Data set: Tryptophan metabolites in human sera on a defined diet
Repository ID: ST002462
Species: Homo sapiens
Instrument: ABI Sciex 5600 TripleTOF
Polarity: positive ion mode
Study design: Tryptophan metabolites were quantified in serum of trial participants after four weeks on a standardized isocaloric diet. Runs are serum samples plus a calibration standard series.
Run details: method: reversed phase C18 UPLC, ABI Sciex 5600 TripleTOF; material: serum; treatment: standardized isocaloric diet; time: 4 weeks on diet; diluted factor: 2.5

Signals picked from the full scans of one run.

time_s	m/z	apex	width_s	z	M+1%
679	319.226	1.1e2	28	-	-
679	110.970	1.1e2	14	-	-
679	274.304	1.0e2	18	-	-
679	125.975	1.0e2	41	-	-
679	129.065	9.5e1	37	-	-
679	425.266	9.5e1	18	-	-
679	199.192	9.4e1	23	-	-
679	137.109	8.8e1	28	-	-
679	140.105	8.0e1	39	-	-
681	367.340	7.3e2	9	-	-
681	407.336	6.7e2	14	-	-
681	289.221	6.6e2	14	-	-
681	432.361	6.0e2	7	-	-
681	186.077	5.8e2	46	-	-
681	221.177	5.6e2	9	-	-
681	237.172	5.6e2	16	-	-
681	267.237	4.9e2	7	-	-
681	313.236	4.5e2	14	-	-
681	56.053	3.6e2	34	-	-
683	357.321	6.1e2	11	-	-
683	279.125	4.1e2	23	-	-
683	277.249	3.6e2	57	-	-
683	411.282	2.2e2	23	-	-
683	167.123	9.6e1	18	-	-
685	348.255	7.5e2	21	1	22
688	220.135	5.1e2	7	-	-
688	249.214	3.6e2	11	-	-
688	359.246	3.3e2	14	-	-
688	276.263	2.9e2	23	-	-
688	295.279	1.5e2	18	-	-
688	198.173	1.2e2	14	-	-
690	445.296	5.3e2	9	-	-
690	309.203	4.7e2	28	-	-
690	427.286	2.4e2	18	-	-
690	387.283	1.7e2	23	-	-
692	339.251	2.2e2	14	-	-
692	381.231	2.1e2	18	-	-
692	287.219	1.6e2	14	-	-
692	249.176	1.5e2	9	-	-
692	395.378	1.5e2	37	-	-
